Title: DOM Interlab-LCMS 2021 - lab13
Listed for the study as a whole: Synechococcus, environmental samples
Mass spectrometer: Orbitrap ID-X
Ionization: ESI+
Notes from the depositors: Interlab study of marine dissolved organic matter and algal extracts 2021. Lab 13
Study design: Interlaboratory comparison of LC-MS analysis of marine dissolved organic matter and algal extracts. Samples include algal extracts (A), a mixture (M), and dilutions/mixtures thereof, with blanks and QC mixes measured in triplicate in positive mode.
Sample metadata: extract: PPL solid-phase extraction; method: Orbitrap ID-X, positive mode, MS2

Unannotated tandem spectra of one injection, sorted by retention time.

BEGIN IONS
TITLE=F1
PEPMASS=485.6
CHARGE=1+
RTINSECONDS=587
81.2 10
85.2 7
95.2 13
113.2 7
131.2 8
291.5 12
293.5 14
339.6 11
391.6 8
419.6 10
437.6 16
451.6 10
485.6 100
485.7 14
END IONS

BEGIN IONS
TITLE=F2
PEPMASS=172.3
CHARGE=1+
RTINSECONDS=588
57.1 10
60.1 17
74.2 3
116.2 23
130.3 19
172.3 100
END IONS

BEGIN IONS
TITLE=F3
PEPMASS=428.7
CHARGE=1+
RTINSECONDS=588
83.1 23
95.1 16
95.2 12
109.2 18
123.2 12
157.2 20
165.3 100
197.3 91
214.4 27
215.3 15
254.4 17
285.5 13
317.5 18
392.6 19
END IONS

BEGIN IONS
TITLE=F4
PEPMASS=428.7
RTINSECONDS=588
83.1 23
95.1 17
95.2 14
109.2 17
123.2 14
157.2 20
165.3 100
197.3 80
214.4 26
215.3 14
254.4 17
285.5 14
317.5 14
392.6 20
END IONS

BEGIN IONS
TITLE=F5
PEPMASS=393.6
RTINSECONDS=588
259.4 24
261.4 25
283.4 20
285.4 27
287.4 52
303.5 30
327.5 21
345.5 100
359.5 27
361.5 20
377.5 22
377.6 43
393.5 31
393.6 60
END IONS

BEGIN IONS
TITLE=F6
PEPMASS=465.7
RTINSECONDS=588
371.6 32
389.5 23
399.6 29
403.6 33
417.6 49
431.6 68
433.6 32
447.6 29
448.6 28
449.7 69
465.7 100
END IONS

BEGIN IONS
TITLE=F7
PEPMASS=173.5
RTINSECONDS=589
57.1 10
58.1 5
60.1 16
61.1 4
74.2 2
116.2 10
117.2 15
130.3 5
131.3 17
145.2 1
173.3 2
173.3 2
173.3 100
173.5 4
END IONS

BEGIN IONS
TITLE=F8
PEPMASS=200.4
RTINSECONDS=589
56.0 23
57.1 23
71.2 11
95.2 8
115.1 30
123.2 10
138.1 20
154.1 8
159.1 10
159.3 19
171.3 11
173.5 14
200.3 57
200.4 100
END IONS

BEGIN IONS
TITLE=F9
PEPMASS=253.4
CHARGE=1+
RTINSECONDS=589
107.2 31
109.2 49
121.2 28
133.2 26
149.3 65
175.3 32
177.3 28
193.3 30
198.3 40
203.3 29
221.3 76
235.4 26
253.4 29
253.4 100
END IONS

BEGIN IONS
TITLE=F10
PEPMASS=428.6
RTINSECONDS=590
83.1 21
95.1 18
95.2 16
109.2 19
123.2 15
157.2 21
165.3 100
197.3 78
214.4 23
215.3 15
317.5 16
379.6 20
392.6 22
393.6 16
END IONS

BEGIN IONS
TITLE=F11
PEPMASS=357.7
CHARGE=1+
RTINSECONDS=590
173.5 7
226.4 100
227.4 11
240.5 9
241.5 15
242.5 23
247.4 8
275.4 23
293.5 10
299.5 5
307.5 6
311.5 6
325.5 6
327.5 6
END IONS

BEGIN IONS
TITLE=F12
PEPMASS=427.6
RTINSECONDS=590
83.1 25
109.2 18
157.2 19
165.3 100
197.3 82
214.4 24
221.3 16
301.4 17
333.5 19
361.5 19
379.6 30
392.6 23
393.6 24
411.6 20
END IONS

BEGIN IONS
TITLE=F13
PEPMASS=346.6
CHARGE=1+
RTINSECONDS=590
115.2 38
159.3 21
173.5 20
183.3 26
201.3 99
219.4 92
229.3 40
233.4 31
247.4 100
265.4 23
265.4 26
279.4 80
297.5 20
346.7 42
END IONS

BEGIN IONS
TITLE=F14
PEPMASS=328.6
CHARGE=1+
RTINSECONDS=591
81.2 2
95.2 12
97.2 6
123.2 4
140.2 25
141.2 3
144.2 2
170.2 9
172.3 100
173.3 6
219.3 2
219.4 2
237.3 2
328.6 7
END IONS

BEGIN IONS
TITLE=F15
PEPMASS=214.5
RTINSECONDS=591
57.1 47
67.1 22
69.1 14
71.2 22
81.2 22
85.2 18
95.2 45
119.2 16
137.2 14
161.3 18
172.3 22
173.3 85
173.5 13
214.5 100
END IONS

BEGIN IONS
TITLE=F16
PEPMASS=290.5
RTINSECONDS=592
85.1 7
106.2 10
107.2 7
111.2 15
121.2 10
125.2 16
135.3 13
145.2 9
163.3 58
191.3 12
195.3 33
209.3 29
241.4 40
290.6 100
END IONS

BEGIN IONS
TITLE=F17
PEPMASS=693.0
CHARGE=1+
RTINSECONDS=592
95.1 5
111.2 7
113.2 5
153.2 6
173.5 5
173.5 11
173.5 27
244.5 29
269.4 5
288.6 100
289.6 17
625.9 5
657.9 5
693.0 6
END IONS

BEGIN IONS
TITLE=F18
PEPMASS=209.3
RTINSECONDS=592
79.1 14
85.0 73
93.2 15
95.1 35
111.2 92
121.2 20
125.2 100
126.1 19
149.2 20
163.3 23
167.3 15
209.3 60
209.3 23
209.4 19
END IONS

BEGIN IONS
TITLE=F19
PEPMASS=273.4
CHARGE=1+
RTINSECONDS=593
67.1 20
79.1 11
81.2 10
85.1 18
111.2 31
121.2 21
125.2 29
135.3 30
145.2 25
163.3 100
191.3 19
195.3 40
209.3 32
241.4 12
END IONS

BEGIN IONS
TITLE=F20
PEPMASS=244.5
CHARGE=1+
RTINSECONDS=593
57.1 17
62.1 22
71.2 9
85.2 5
194.3 1
244.5 100
END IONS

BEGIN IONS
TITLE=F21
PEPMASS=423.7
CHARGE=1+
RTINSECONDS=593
240.5 100
241.5 13
264.5 2
423.7 18
END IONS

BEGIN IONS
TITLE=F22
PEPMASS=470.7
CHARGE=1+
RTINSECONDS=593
73.1 58
87.1 5
145.2 100
343.5 6
389.5 6
393.6 7
403.6 8
421.6 7
421.6 16
435.6 11
435.7 6
453.6 5
453.7 10
453.8 9
END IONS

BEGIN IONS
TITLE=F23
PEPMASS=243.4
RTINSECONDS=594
81.2 19
95.2 10
105.2 28
107.2 10
109.2 12
123.2 11
123.2 10
147.3 89
157.3 10
165.3 52
173.5 13
175.3 23
193.3 100
229.4 37
END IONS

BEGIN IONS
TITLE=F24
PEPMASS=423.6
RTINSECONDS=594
240.5 100
241.5 11
264.5 3
389.6 2
407.6 2
407.6 2
423.6 3
423.7 15
END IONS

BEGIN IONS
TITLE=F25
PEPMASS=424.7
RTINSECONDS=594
240.5 68
241.5 100
315.4 13
315.5 14
329.5 17
347.5 14
357.5 15
375.5 21
375.6 26
389.5 14
389.6 20
407.6 19
407.6 26
424.7 20
END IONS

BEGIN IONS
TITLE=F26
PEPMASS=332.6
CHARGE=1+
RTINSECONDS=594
88.2 20
123.2 9
141.2 6
150.3 8
173.5 10
205.3 6
265.4 6
270.5 19
273.4 7
283.4 7
287.4 7
301.4 6
315.5 6
332.6 100
END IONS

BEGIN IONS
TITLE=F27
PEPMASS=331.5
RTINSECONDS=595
111.2 6
166.3 6
173.5 12
211.3 6
229.4 100
230.4 9
257.4 31
264.4 14
271.4 25
299.4 22
303.5 54
331.5 7
331.5 14
331.5 15
END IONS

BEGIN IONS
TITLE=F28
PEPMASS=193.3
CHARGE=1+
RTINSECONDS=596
81.2 22
91.1 27
95.2 22
105.2 42
107.2 21
108.1 28
119.2 50
133.2 26
147.3 100
165.3 48
173.5 24
193.3 25
193.3 58
193.3 22
END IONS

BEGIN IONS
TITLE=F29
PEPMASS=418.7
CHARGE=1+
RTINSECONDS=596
125.2 3
129.2 2
136.2 100
137.2 3
173.5 3
201.3 4
251.4 4
288.6 13
386.6 2
401.6 3
418.7 51
418.8 6
END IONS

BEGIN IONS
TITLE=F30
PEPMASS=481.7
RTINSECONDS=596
173.5 40
355.5 40
387.6 43
405.6 37
415.6 56
433.6 59
433.6 87
447.6 34
447.6 85
447.7 40
465.6 48
465.7 100
481.7 51
481.7 43
END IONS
